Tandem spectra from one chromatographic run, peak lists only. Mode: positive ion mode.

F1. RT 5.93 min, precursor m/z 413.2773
'107.090': 52.35
'109.106': 48.25
'121.105': 65.64
'133.106': 65.12
'145.105': 54.99
'147.121': 62.67
'149.137': 55.42
'157.105': 50.82
'159.121': 54.37
'215.184': 57.77
'355.265': 100.00
'357.279': 60.70
'392.751': 58.78
'411.226': 79.03

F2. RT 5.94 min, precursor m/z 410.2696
'145.105': 36.69
'147.122': 18.63
'149.136': 18.43
'159.120': 17.08
'161.136': 17.18
'213.168': 14.34
'215.182': 21.74
'245.158': 15.84
'309.260': 100.00
'310.263': 20.19
'337.254': 32.37
'355.266': 80.62
'356.269': 18.25
'373.276': 26.83

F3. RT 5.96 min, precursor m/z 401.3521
'107.090': 36.79
'109.107': 43.95
'121.106': 41.67
'135.120': 62.30
'147.121': 59.72
'149.136': 50.88
'161.136': 65.92
'163.153': 37.06
'175.152': 42.46
'201.167': 48.78
'215.183': 44.07
'365.323': 38.87
'383.333': 100.00
'384.334': 39.92

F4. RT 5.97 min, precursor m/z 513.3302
'162.116': 11.19
'343.186': 4.49
'427.239': 4.71
'429.234': 6.84
'431.242': 5.96
'445.228': 23.73
'447.243': 15.16
'449.259': 10.85
'463.238': 6.26
'465.253': 22.83
'467.271': 6.93
'495.303': 6.17
'511.246': 5.31
'511.305': 100.00

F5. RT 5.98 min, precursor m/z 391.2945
'133.105': 22.58
'145.105': 78.52
'147.121': 76.56
'149.136': 31.64
'159.121': 25.42
'161.136': 26.10
'199.151': 44.78
'213.167': 38.13
'215.183': 35.60
'309.260': 100.00
'310.263': 24.24
'325.255': 49.41
'337.255': 25.73
'355.265': 56.05

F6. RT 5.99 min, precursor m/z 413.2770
'85.034': 3.61
'95.090': 4.84
'107.090': 3.41
'109.106': 3.09
'119.090': 13.08
'121.105': 4.37
'145.106': 4.37
'147.123': 5.69
'157.104': 3.90
'159.120': 5.44
'357.278': 3.72
'378.340': 6.25
'395.367': 4.39
'411.253': 100.00

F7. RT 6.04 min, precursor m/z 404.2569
'95.090': 25.78
'107.090': 12.23
'109.106': 15.49
'121.106': 15.04
'126.026': 23.79
'133.106': 15.72
'135.122': 20.95
'147.120': 18.75
'149.136': 14.86
'159.121': 31.05
'161.136': 18.07
'279.234': 100.00
'280.237': 24.43
'369.282': 16.17

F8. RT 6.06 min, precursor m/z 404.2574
'81.075': 10.93
'95.091': 18.85
'107.090': 12.90
'109.106': 13.40
'121.105': 11.33
'126.026': 26.76
'133.104': 13.11
'135.121': 12.21
'147.121': 13.66
'159.121': 19.43
'161.137': 14.14
'279.235': 100.00
'280.239': 16.36
'369.281': 11.60

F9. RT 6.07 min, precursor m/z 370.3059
'85.034': 100.00
'95.090': 10.01
'133.105': 16.42
'135.122': 9.70
'144.106': 18.80
'145.107': 11.87
'147.121': 12.04
'159.120': 10.88
'171.120': 9.36
'213.169': 9.66
'268.265': 19.19
'311.225': 22.53
'337.254': 9.49
'355.265': 22.45

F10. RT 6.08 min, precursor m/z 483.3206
'81.075': 6.77
'95.092': 7.81
'149.099': 9.17
'181.983': 16.13
'199.995': 18.72
'409.352': 7.12
'442.196': 18.15
'443.196': 6.96
'460.206': 67.95
'461.208': 21.59
'478.167': 10.13
'478.217': 100.00
'479.217': 24.96
'481.292': 24.03

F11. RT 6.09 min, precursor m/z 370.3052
'81.076': 7.17
'85.034': 100.00
'105.074': 10.27
'109.105': 9.64
'121.105': 9.53
'133.106': 8.72
'144.105': 12.49
'145.106': 9.94
'147.122': 11.35
'159.120': 9.01
'199.151': 9.83
'268.267': 15.82
'311.222': 7.61
'355.263': 14.60

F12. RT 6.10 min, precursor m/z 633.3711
'85.034': 91.13
'93.074': 29.38
'117.074': 31.41
'122.031': 35.28
'130.090': 100.00
'131.091': 41.64
'144.106': 78.60
'145.106': 25.52
'164.041': 36.42
'274.113': 41.37
'411.255': 60.58
'456.311': 30.07
'504.316': 34.35
'563.379': 41.19

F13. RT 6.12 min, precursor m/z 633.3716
'85.034': 100.00
'117.073': 29.59
'119.089': 27.73
'122.031': 32.19
'130.090': 99.27
'131.090': 35.63
'144.106': 68.00
'145.106': 29.02
'164.041': 34.16
'243.148': 27.13
'274.112': 46.01
'411.256': 52.07
'456.312': 25.00
'563.379': 25.94

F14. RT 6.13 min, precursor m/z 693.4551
'131.075': 8.73
'621.418': 100.00
'622.422': 29.84
'623.431': 7.92

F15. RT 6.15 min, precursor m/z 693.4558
'131.074': 5.31
'621.418': 100.00
'622.422': 28.92
'623.424': 6.07

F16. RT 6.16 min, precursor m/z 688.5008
'103.080': 11.37
'117.095': 7.22
'131.074': 100.00
'132.077': 9.27
'175.137': 6.71
'189.117': 12.14
'247.160': 3.01
'621.418': 30.98
'622.422': 3.86
'671.456': 2.01

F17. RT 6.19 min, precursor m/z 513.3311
'118.091': 15.50
'124.044': 7.95
'184.075': 7.21
'271.182': 4.80
'357.280': 5.36
'391.115': 13.74
'392.123': 4.34
'413.235': 6.11
'415.284': 7.50
'431.250': 11.75
'449.258': 30.92
'467.273': 15.62
'495.310': 5.65
'511.303': 100.00

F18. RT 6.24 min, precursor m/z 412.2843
'121.106': 8.45
'133.105': 9.82
'135.121': 13.38
'147.120': 14.14
'149.137': 13.22
'161.136': 12.71
'175.152': 9.29
'195.142': 8.46
'215.183': 12.32
'247.173': 12.61
'261.189': 8.74
'275.203': 9.68
'357.281': 100.00
'358.283': 22.07

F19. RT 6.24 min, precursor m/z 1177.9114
'339.271': 4.90
'357.281': 100.00
'358.285': 24.45
'359.288': 3.17
'375.292': 18.71
'376.295': 4.69
'767.584': 2.51
'785.594': 13.66
'786.598': 7.20

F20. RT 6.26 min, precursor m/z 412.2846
'107.091': 9.58
'121.106': 11.96
'135.121': 11.41
'147.121': 16.03
'149.138': 9.65
'161.136': 12.96
'163.152': 9.56
'215.182': 13.59
'221.158': 12.50
'247.173': 12.45
'275.203': 9.86
'355.264': 10.06
'357.281': 100.00
'358.282': 22.07

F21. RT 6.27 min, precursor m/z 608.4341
'321.261': 3.59
'357.281': 100.00
'358.285': 27.12
'359.288': 4.23
'403.268': 3.75
'429.236': 3.83
'431.249': 15.45
'432.252': 4.88
'447.243': 17.30
'449.259': 39.26
'450.262': 12.37
'465.253': 5.07
'467.270': 15.41
'468.273': 5.03

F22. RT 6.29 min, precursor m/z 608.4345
'161.136': 4.14
'165.094': 6.38
'339.272': 4.53
'357.281': 100.00
'358.284': 30.20
'412.276': 5.04
'413.238': 4.64
'431.249': 15.25
'432.255': 4.91
'447.245': 10.41
'449.258': 40.43
'450.265': 12.22
'467.270': 24.39
'468.272': 4.91

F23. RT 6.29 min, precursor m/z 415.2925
'105.075': 16.47
'109.105': 22.01
'121.105': 24.65
'135.121': 25.44
'147.120': 35.72
'149.136': 23.00
'159.120': 18.36
'161.136': 28.15
'215.180': 19.62
'221.156': 17.86
'261.189': 17.21
'357.281': 100.00
'358.285': 28.69
'413.238': 51.66

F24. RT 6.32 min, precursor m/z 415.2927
'95.089': 13.76
'119.090': 15.93
'133.105': 13.59
'135.121': 36.92
'147.121': 32.56
'149.136': 18.37
'159.121': 18.81
'161.136': 21.15
'175.152': 14.57
'201.167': 15.71
'247.172': 18.43
'357.281': 100.00
'358.287': 26.80
'413.239': 47.25

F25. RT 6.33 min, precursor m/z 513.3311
'118.090': 6.51
'124.042': 3.75
'165.094': 4.09
'243.103': 4.00
'357.278': 3.47
'413.232': 2.95
'415.283': 6.48
'431.246': 4.15
'449.257': 16.93
'467.267': 8.88
'493.295': 4.81
'495.306': 3.12
'510.289': 6.08
'511.304': 100.00

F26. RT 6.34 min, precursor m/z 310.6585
'133.106': 12.37
'145.103': 11.29
'157.106': 9.14
'186.027': 11.59
'202.022': 13.77
'204.033': 9.18
'220.032': 19.62
'222.048': 24.29
'230.014': 11.55
'238.042': 35.50
'240.057': 18.88
'248.026': 40.50
'266.036': 100.00
'284.046': 12.92

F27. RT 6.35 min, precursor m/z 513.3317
'124.044': 3.57
'147.120': 3.40
'149.137': 3.26
'151.079': 3.96
'165.095': 3.38
'371.185': 8.90
'415.280': 3.53
'431.246': 5.71
'447.238': 4.31
'449.262': 7.41
'467.265': 4.42
'493.297': 3.38
'510.303': 3.30
'511.302': 100.00

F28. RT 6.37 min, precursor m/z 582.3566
'128.054': 2.33
'145.104': 2.25
'146.064': 100.00
'147.068': 10.74
'174.059': 57.42
'175.062': 8.07
'192.069': 87.84
'193.072': 9.38
'213.167': 2.13
'245.157': 5.04
'337.254': 3.08
'355.265': 70.02
'356.268': 18.20
'357.274': 2.47

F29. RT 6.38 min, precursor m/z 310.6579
'145.105': 10.01
'147.120': 9.85
'186.026': 11.21
'202.021': 14.16
'204.036': 15.32
'220.029': 21.58
'222.046': 18.31
'230.017': 15.76
'238.042': 35.74
'240.059': 24.98
'248.028': 44.07
'266.036': 100.00
'267.039': 12.88
'284.044': 13.37

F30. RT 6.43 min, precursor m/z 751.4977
'131.074': 18.89
'679.459': 100.00
'680.464': 30.44

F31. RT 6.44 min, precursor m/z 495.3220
'149.102': 26.32
'165.095': 100.00
'184.078': 83.10
'187.037': 26.02
'201.099': 19.29
'327.195': 68.50
'333.240': 68.16
'334.249': 22.58
'355.188': 24.81
'411.253': 66.84
'461.295': 34.39
'461.795': 53.52
'477.304': 31.70
'493.294': 36.48

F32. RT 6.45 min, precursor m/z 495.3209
'165.095': 100.00
'166.097': 44.81
'179.074': 47.22
'184.078': 75.27
'191.109': 22.49
'327.195': 55.02
'333.243': 45.77
'355.189': 25.35
'411.254': 80.71
'412.258': 23.92
'457.233': 24.56
'461.295': 40.84
'473.204': 22.65
'493.317': 42.12

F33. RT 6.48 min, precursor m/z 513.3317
'151.080': 3.44
'165.095': 3.65
'184.080': 5.39
'413.233': 4.76
'493.294': 17.80
'494.295': 4.39
'495.312': 3.07
'507.304': 3.20
'510.290': 3.76
'511.306': 100.00

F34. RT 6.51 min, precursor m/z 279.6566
'86.102': 12.85
'104.111': 44.21
'112.996': 22.95
'125.004': 28.44
'131.005': 26.54
'136.935': 24.78
'154.946': 22.19
'162.951': 14.15
'172.955': 21.03
'180.961': 24.16
'184.077': 100.00
'198.971': 25.00
'216.981': 25.61
'228.981': 13.75

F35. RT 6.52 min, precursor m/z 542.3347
'86.102': 7.42
'104.112': 53.52
'105.116': 3.00
'125.004': 3.47
'146.985': 17.46
'184.077': 42.33
'185.080': 3.05
'337.276': 16.67
'338.281': 3.23
'473.198': 4.65
'483.250': 100.00
'484.253': 31.86
'485.261': 4.15
'502.332': 6.03

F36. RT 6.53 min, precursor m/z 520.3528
'86.102': 5.14
'104.112': 23.52
'125.004': 7.16
'184.077': 100.00
'185.080': 6.13
'258.113': 2.49
'337.277': 3.02
'502.331': 3.48

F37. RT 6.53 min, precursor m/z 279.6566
'86.102': 22.27
'104.112': 49.07
'112.995': 18.54
'125.004': 25.93
'131.006': 24.24
'136.934': 19.35
'154.946': 31.52
'162.951': 17.16
'172.956': 18.60
'180.961': 23.32
'184.076': 100.00
'190.965': 20.01
'198.971': 27.73
'216.982': 26.90

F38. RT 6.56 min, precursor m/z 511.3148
'104.112': 11.64
'109.109': 9.98
'141.060': 11.53
'151.081': 10.97
'165.098': 15.52
'184.078': 38.89
'337.277': 21.06
'338.281': 11.09
'369.206': 51.76
'370.209': 16.30
'493.294': 50.99
'494.299': 11.09
'503.310': 12.97
'509.289': 100.00

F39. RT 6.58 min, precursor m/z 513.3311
'184.077': 3.76
'369.205': 4.78
'493.295': 6.60
'510.293': 2.28
'511.304': 100.00

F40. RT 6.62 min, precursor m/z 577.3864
'97.070': 9.92
'109.069': 16.78
'141.023': 39.38
'159.034': 11.13
'162.024': 8.06
'179.046': 7.90
'257.194': 20.72
'271.208': 18.12
'299.238': 8.06
'365.316': 11.13
'383.333': 100.00
'384.335': 38.33
'401.342': 28.32
'575.339': 10.22

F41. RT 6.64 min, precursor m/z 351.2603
'98.978': 28.74
'121.030': 32.40
'147.119': 26.29
'165.096': 23.54
'179.037': 34.24
'197.046': 26.60
'325.204': 23.54
'347.191': 26.29
'349.236': 100.00

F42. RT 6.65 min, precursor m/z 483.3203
'103.078': 3.76
'107.090': 4.76
'131.075': 7.37
'147.119': 3.85
'149.102': 3.76
'165.094': 4.33
'308.253': 4.19
'308.298': 100.00
'309.300': 39.19
'310.304': 6.99
'411.326': 7.33
'446.289': 23.16
'446.790': 10.56
'481.295': 36.52

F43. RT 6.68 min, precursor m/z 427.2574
'95.092': 30.08
'107.089': 24.49
'109.106': 41.49
'121.107': 32.65
'123.123': 28.68
'133.106': 27.28
'135.119': 34.04
'147.120': 30.31
'151.081': 100.00
'157.106': 25.18
'159.120': 35.92
'161.137': 41.26
'173.137': 30.31
'411.329': 31.71

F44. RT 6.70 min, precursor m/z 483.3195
'145.106': 10.20
'165.095': 13.00
'184.075': 7.46
'308.296': 100.00
'309.302': 43.15
'310.307': 6.96
'333.241': 13.80
'339.289': 6.53
'446.290': 9.70
'463.296': 7.15
'480.282': 7.96
'481.221': 5.72
'481.292': 36.43
'481.332': 24.12

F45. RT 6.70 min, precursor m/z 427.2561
'105.074': 30.27
'121.105': 36.31
'133.105': 47.71
'135.123': 32.69
'145.104': 29.77
'147.122': 35.34
'149.101': 48.40
'151.079': 100.00
'161.137': 45.03
'189.129': 31.24
'191.109': 45.29
'411.325': 42.85
'425.226': 31.24
'425.348': 32.92

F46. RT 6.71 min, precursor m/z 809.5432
'131.074': 63.44
'132.078': 17.12
'483.305': 39.10
'737.506': 100.00
'738.508': 52.95

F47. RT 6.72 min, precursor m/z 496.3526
'86.102': 5.43
'104.112': 23.25
'125.004': 6.49
'184.077': 100.00
'185.080': 6.68
'258.113': 3.28
'313.277': 4.95
'478.331': 4.00

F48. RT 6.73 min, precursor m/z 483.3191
'123.120': 8.10
'135.120': 8.96
'166.100': 10.68
'184.076': 11.34
'308.296': 100.00
'309.301': 31.75
'313.276': 16.31
'320.205': 9.25
'333.242': 11.92
'340.290': 10.01
'446.292': 8.49
'480.284': 14.58
'481.296': 72.09
'481.325': 53.12

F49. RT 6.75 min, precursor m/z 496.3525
'86.101': 5.30
'104.112': 24.94
'125.004': 7.71
'184.077': 100.00
'185.080': 6.83
'258.113': 2.70
'313.276': 4.35
'478.330': 3.31

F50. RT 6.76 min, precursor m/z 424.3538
'83.092': 9.66
'85.034': 100.00
'95.090': 9.33
'109.105': 10.99
'123.119': 9.38
'133.106': 10.09
'144.106': 27.13
'145.110': 9.61
'149.101': 8.90
'151.078': 15.09
'161.135': 10.62
'317.181': 9.38
'335.191': 39.99
'353.202': 36.95

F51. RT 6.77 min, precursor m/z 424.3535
'85.034': 100.00
'109.106': 10.90
'144.106': 28.59
'145.107': 17.40
'147.120': 10.74
'149.101': 18.99
'165.092': 12.67
'191.107': 12.61
'309.258': 18.88
'317.182': 16.74
'335.194': 34.79
'337.256': 10.79
'353.203': 23.90
'355.266': 23.13

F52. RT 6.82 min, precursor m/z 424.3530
'85.034': 31.76
'145.105': 37.99
'147.121': 15.28
'149.137': 17.38
'199.152': 12.70
'213.168': 18.29
'215.183': 22.14
'309.261': 100.00
'310.263': 25.07
'337.255': 26.93
'355.266': 62.21
'356.269': 17.42
'369.281': 23.54
'373.277': 16.56

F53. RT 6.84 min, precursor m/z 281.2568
'81.075': 58.94
'83.091': 42.26
'93.075': 36.40
'95.091': 100.00
'97.106': 30.22
'105.074': 25.44
'107.090': 34.59
'109.105': 53.12
'119.090': 35.64
'121.106': 38.06
'133.106': 42.09
'135.122': 42.38
'147.121': 37.72
'161.136': 18.46

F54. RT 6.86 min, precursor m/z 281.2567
'69.076': 27.22
'81.075': 87.35
'83.090': 43.26
'93.075': 36.43
'95.090': 100.00
'97.106': 35.67
'107.089': 43.77
'109.105': 50.20
'119.089': 29.17
'121.105': 48.61
'133.105': 60.40
'135.121': 36.69
'147.120': 38.60
'175.152': 33.20

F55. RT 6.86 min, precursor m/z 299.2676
'69.076': 24.18
'81.075': 48.73
'83.091': 40.16
'93.075': 38.67
'95.091': 100.00
'97.106': 31.23
'105.074': 23.56
'107.090': 41.87
'109.106': 54.54
'119.090': 32.93
'121.105': 46.97
'133.106': 41.77
'135.121': 35.40
'147.121': 34.77

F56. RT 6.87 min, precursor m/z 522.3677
'86.101': 4.67
'104.112': 23.45
'125.004': 5.63
'184.077': 100.00
'185.080': 6.18
'258.113': 2.69
'339.291': 3.44
'504.343': 3.98

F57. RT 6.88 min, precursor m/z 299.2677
'81.075': 65.14
'83.091': 44.51
'93.075': 40.28
'95.091': 100.00
'97.106': 40.77
'105.075': 29.25
'107.090': 51.46
'109.105': 53.42
'119.090': 31.37
'121.105': 52.10
'133.105': 43.77
'135.121': 35.57
'147.120': 32.96
'149.137': 27.71

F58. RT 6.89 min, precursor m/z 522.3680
'86.101': 4.47
'104.112': 22.73
'125.004': 6.22
'184.077': 100.00
'185.081': 6.41
'258.113': 3.06
'339.290': 3.85
'504.344': 3.68

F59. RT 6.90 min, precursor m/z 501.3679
'131.074': 6.38
'184.075': 4.33
'191.107': 4.10
'208.102': 4.80
'325.216': 4.37
'334.232': 4.26
'337.273': 17.46
'350.243': 7.70
'385.219': 4.03
'443.252': 16.80
'445.273': 4.26
'498.317': 5.18
'498.364': 17.33
'499.376': 100.00

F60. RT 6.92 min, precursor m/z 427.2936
'81.076': 10.69
'95.090': 13.78
'109.106': 13.78
'145.104': 19.79
'147.122': 18.33
'149.137': 11.93
'159.118': 18.41
'165.094': 51.47
'191.110': 13.78
'213.168': 10.26
'337.207': 13.39
'355.216': 15.79
'425.267': 100.00
'425.337': 11.11

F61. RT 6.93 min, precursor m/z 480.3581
'86.102': 8.84
'95.091': 11.44
'104.112': 31.45
'109.106': 8.94
'125.004': 19.97
'137.136': 10.63
'149.100': 11.70
'165.095': 100.00
'184.077': 46.31
'191.110': 12.92
'203.110': 10.94
'205.126': 23.49
'231.140': 18.57
'425.344': 13.94

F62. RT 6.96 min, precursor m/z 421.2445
'109.105': 13.52
'133.106': 18.09
'141.093': 12.42
'146.986': 66.41
'147.117': 19.26
'165.095': 23.65
'203.047': 13.70
'221.058': 25.58
'321.147': 100.00
'322.152': 23.02
'337.205': 22.01
'351.187': 18.26
'355.215': 24.29
'419.182': 34.88

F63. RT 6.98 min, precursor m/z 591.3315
'124.079': 2.80
'180.106': 32.86
'181.107': 4.45
'299.143': 4.08
'301.158': 100.00
'302.162': 20.79
'303.172': 18.01
'304.177': 3.90
'466.234': 16.53
'467.236': 4.87

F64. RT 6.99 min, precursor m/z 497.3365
'104.113': 6.51
'184.076': 11.16
'479.312': 3.82
'495.308': 100.00

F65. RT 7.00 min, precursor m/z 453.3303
'81.076': 27.37
'107.090': 26.12
'109.106': 24.69
'115.041': 62.33
'131.091': 24.07
'133.105': 24.27
'137.063': 62.12
'161.137': 35.39
'165.094': 100.00
'175.115': 27.16
'175.151': 23.45
'177.095': 40.75
'191.109': 23.45
'361.270': 29.21

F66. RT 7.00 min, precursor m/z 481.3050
'86.102': 9.57
'95.090': 10.87
'104.111': 22.30
'125.004': 11.60
'165.095': 77.39
'181.030': 10.21
'184.078': 34.38
'187.040': 51.71
'191.109': 9.87
'205.126': 15.05
'231.143': 14.29
'317.247': 100.00
'318.251': 22.20
'425.341': 14.69

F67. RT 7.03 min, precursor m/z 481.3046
'104.111': 28.54
'137.137': 12.88
'149.099': 10.57
'165.095': 100.00
'166.099': 12.36
'184.077': 31.52
'187.041': 24.94
'191.111': 12.40
'203.109': 13.09
'205.125': 24.72
'224.096': 15.22
'231.141': 17.41
'317.248': 67.68
'425.348': 20.45

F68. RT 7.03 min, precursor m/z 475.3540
'95.091': 6.93
'107.089': 6.99
'109.106': 15.75
'123.120': 6.91
'135.121': 16.15
'137.102': 6.84
'165.095': 100.00
'166.099': 10.44
'179.112': 7.01
'189.094': 8.32
'191.111': 13.27
'203.111': 8.86
'205.127': 23.62
'231.142': 13.71

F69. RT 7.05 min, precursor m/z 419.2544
'95.092': 13.44
'109.104': 11.45
'123.122': 12.45
'147.121': 13.79
'149.137': 10.55
'151.079': 11.32
'169.091': 9.88
'181.088': 13.16
'182.062': 11.27
'195.105': 9.52
'197.084': 100.00
'198.087': 10.10
'219.104': 13.07
'231.107': 11.00

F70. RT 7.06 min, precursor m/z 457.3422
'81.073': 13.44
'119.089': 13.72
'135.121': 18.73
'147.121': 15.22
'149.099': 13.79
'151.080': 14.87
'165.096': 100.00
'173.135': 13.51
'177.094': 16.52
'203.110': 14.22
'205.125': 17.72
'231.140': 14.15
'454.317': 16.30
'455.278': 29.22

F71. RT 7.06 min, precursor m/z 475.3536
'95.091': 6.08
'109.108': 6.43
'121.105': 8.86
'135.123': 7.63
'139.028': 5.89
'147.120': 6.02
'159.120': 6.12
'165.095': 100.00
'166.098': 8.38
'189.095': 6.58
'191.111': 7.40
'203.111': 6.79
'205.125': 16.91
'231.142': 22.49

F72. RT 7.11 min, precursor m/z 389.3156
'107.090': 33.23
'109.105': 29.37
'121.106': 31.15
'133.105': 45.19
'135.121': 51.56
'147.121': 43.97
'149.137': 40.43
'161.137': 38.55
'163.151': 24.33
'175.152': 31.74
'201.167': 35.03
'215.182': 44.24
'371.295': 100.00
'372.300': 28.30

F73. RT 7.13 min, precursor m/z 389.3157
'107.089': 35.03
'109.106': 31.20
'119.089': 29.15
'121.105': 37.89
'133.105': 43.46
'135.121': 50.78
'147.121': 55.91
'149.136': 48.14
'159.122': 31.37
'161.136': 43.43
'163.152': 28.10
'201.167': 28.25
'215.182': 47.19
'371.295': 100.00

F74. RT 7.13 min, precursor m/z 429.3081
'85.034': 100.00
'93.074': 19.03
'107.090': 23.90
'109.106': 40.41
'121.105': 24.52
'135.120': 38.69
'144.107': 28.30
'147.120': 29.24
'159.122': 25.00
'215.181': 20.28
'229.195': 19.19
'411.324': 18.23
'426.358': 91.49
'427.364': 36.02

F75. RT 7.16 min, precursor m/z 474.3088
'95.092': 20.65
'109.105': 23.74
'131.074': 18.66
'139.029': 25.83
'149.137': 20.32
'151.081': 25.83
'152.039': 16.45
'165.094': 91.84
'201.103': 12.69
'203.109': 22.63
'205.123': 15.46
'430.302': 18.10
'438.289': 100.00
'438.793': 46.91

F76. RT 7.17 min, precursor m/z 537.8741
'104.113': 40.16
'117.095': 64.55
'131.076': 34.35
'132.105': 48.49
'175.138': 37.40
'184.077': 100.00
'255.161': 34.08
'361.185': 75.34
'389.260': 24.10
'504.326': 49.85
'511.338': 59.57
'535.315': 45.14
'536.305': 37.40
'536.374': 30.74

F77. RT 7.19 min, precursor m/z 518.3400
'103.041': 33.48
'117.095': 66.96
'175.137': 34.28
'184.076': 79.45
'191.110': 33.08
'375.201': 33.48
'482.315': 97.58
'487.329': 35.49
'489.318': 45.97
'491.284': 66.15
'515.277': 66.15
'515.335': 100.00
'516.274': 46.78
'516.332': 55.67

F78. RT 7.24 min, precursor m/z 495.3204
'109.107': 30.13
'116.075': 34.08
'147.120': 25.62
'155.013': 44.79
'165.094': 61.10
'184.077': 59.99
'189.166': 21.68
'331.170': 28.73
'389.220': 22.25
'460.306': 32.39
'493.289': 100.00

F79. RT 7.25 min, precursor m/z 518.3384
'103.044': 49.35
'137.138': 39.21
'184.077': 88.98
'421.300': 34.37
'482.316': 78.42
'515.327': 70.05
'515.365': 100.00
'516.285': 80.60
'516.336': 51.53

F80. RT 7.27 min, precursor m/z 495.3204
'98.990': 31.96
'104.112': 21.70
'107.093': 24.06
'109.107': 22.68
'116.074': 20.71
'155.015': 80.89
'165.094': 45.76
'184.079': 30.56
'331.174': 21.50
'389.215': 48.13
'467.307': 29.78
'477.303': 30.38
'493.294': 100.00

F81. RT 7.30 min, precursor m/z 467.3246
'81.076': 10.00
'145.107': 7.62
'151.080': 55.84
'152.086': 10.89
'165.095': 9.80
'317.248': 100.00
'318.251': 20.99
'464.307': 8.12
'465.308': 13.36

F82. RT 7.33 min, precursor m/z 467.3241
'109.109': 6.00
'135.123': 6.55
'136.081': 7.18
'151.077': 21.85
'155.015': 6.39
'165.093': 6.31
'317.246': 100.00
'318.252': 24.22
'357.236': 6.31
'381.242': 10.18
'465.301': 92.89

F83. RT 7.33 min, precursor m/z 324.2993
'67.059': 21.34
'81.076': 77.59
'91.059': 22.51
'93.075': 25.71
'95.091': 100.00
'109.105': 61.38
'121.104': 27.54
'123.121': 21.48
'133.106': 23.52
'135.120': 31.10
'149.136': 18.43
'263.241': 17.63
'306.282': 95.36
'307.267': 33.42

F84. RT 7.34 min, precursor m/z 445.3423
'109.106': 3.38
'121.105': 2.81
'123.086': 2.87
'133.106': 3.43
'135.121': 3.96
'151.079': 100.00
'152.084': 10.11
'165.096': 2.91
'177.095': 4.74
'191.110': 19.40
'192.113': 4.90
'197.083': 5.04
'203.109': 2.82
'205.125': 10.51

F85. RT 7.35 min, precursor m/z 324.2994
'62.067': 20.84
'67.061': 31.35
'81.075': 66.60
'91.059': 26.37
'93.075': 33.64
'95.090': 100.00
'107.091': 26.44
'109.106': 56.93
'119.090': 22.83
'121.105': 20.29
'133.105': 25.66
'147.122': 21.14
'306.282': 95.31
'307.267': 34.57

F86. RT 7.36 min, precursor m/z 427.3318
'81.075': 3.74
'123.085': 4.25
'123.120': 4.25
'135.122': 3.97
'147.120': 3.58
'151.080': 100.00
'152.083': 13.78
'163.152': 3.67
'165.094': 14.29
'177.093': 6.74
'191.109': 16.05
'205.126': 8.57
'339.222': 13.98
'357.234': 10.07

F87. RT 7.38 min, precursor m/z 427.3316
'107.090': 4.35
'109.105': 5.87
'135.119': 5.51
'137.136': 4.35
'151.079': 100.00
'152.082': 9.27
'165.095': 11.81
'177.094': 5.11
'191.110': 23.00
'192.114': 4.95
'205.124': 9.53
'339.225': 9.37
'357.234': 8.45
'413.346': 4.82

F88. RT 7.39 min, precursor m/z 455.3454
'81.074': 12.27
'95.090': 13.97
'115.041': 100.00
'133.105': 15.84
'145.105': 17.54
'149.102': 12.89
'151.076': 13.83
'165.095': 40.06
'205.129': 16.00
'363.289': 26.10
'453.260': 30.60

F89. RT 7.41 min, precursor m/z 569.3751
'103.043': 38.25
'117.096': 64.40
'131.077': 29.65
'165.096': 100.00
'175.139': 50.11
'233.178': 30.68
'303.141': 29.65
'313.198': 28.22
'361.185': 54.39
'419.226': 50.11
'477.274': 30.06
'535.306': 43.35
'540.359': 71.16
'540.869': 31.69

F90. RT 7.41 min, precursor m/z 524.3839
'86.102': 4.42
'104.111': 20.48
'117.096': 2.26
'125.004': 7.53
'131.074': 4.02
'184.077': 100.00
'185.081': 6.23
'258.113': 3.68
'341.306': 7.68
'489.325': 5.72
'489.829': 2.39
'506.361': 4.79

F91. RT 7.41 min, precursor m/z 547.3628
'103.045': 29.79
'117.096': 83.72
'146.986': 33.86
'175.137': 33.39
'184.075': 41.53
'236.077': 35.43
'341.304': 36.34
'433.240': 36.11
'487.280': 100.00
'491.283': 40.41
'505.321': 46.73
'511.338': 34.99
'518.343': 48.08
'523.331': 39.94

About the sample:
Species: Mus musculus
MS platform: impact
Study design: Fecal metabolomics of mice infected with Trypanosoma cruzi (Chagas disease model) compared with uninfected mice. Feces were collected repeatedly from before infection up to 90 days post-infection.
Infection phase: post
Latitude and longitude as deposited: 32.84 N, 117.26 W
Health: healthy
Treatment: uninfected control
Extract: 50% methanol
Method: LC-MS C18 positive ESI, maXis Impact
Time: day 3 post-infection
Material: feces
Repository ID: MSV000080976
